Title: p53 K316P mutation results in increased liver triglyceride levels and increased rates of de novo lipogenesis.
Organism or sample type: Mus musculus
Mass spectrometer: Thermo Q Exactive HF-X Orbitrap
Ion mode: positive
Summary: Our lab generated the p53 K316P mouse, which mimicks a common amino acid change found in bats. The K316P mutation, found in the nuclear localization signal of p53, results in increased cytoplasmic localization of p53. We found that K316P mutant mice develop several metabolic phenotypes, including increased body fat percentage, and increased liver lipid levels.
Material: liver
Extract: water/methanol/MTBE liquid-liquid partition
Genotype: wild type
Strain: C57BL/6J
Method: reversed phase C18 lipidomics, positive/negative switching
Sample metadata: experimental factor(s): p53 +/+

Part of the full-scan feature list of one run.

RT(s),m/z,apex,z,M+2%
677,767.6434,4.8e6,-,-
677,589.5575,4.0e6,-,-
677,1637.2304,3.8e6,-,-
677,1452.8956,3.6e6,1,-
677,829.6793,3.3e6,-,-
677,1639.2578,2.5e6,-,-
677,904.6026,2.1e6,-,-
677,1201.8673,1.9e6,-,-
677,844.5825,1.8e6,-,-
679,823.6052,1.6e7,-,-
679,662.5719,1.3e7,-,-
679,1610.2111,1.3e7,1,58
679,645.5457,1.3e7,1,13
679,363.2893,1.2e7,1,-
679,574.5562,5.4e6,-,-
679,512.4466,2.7e6,-,-
679,588.5335,2.4e6,-,-
679,1555.2163,2.4e6,-,-
679,740.5237,1.7e6,-,-
680,346.3333,2.0e7,1,-
680,1592.1634,1.9e7,1,55
680,1633.1946,4.9e6,-,-
680,1568.1650,4.9e6,1,63
680,1560.1980,4.8e6,1,-
680,755.5778,4.3e6,-,-
680,683.5002,4.0e6,1,-
680,614.5499,2.9e6,-,-
680,640.5651,2.1e6,-,-
680,1534.1781,1.9e6,1,-
680,1619.1833,1.9e6,-,-
680,262.2531,1.5e6,-,-
680,1550.1567,1.3e6,-,-
681,1542.1477,1.8e7,1,49
681,579.5349,1.5e7,1,-
681,299.2581,1.5e7,1,-
681,720.5542,1.4e7,1,-
681,605.5833,1.3e7,1,-
681,626.5128,8.2e6,-,-
681,668.5308,7.4e6,-,-
681,853.6505,7.3e6,-,-
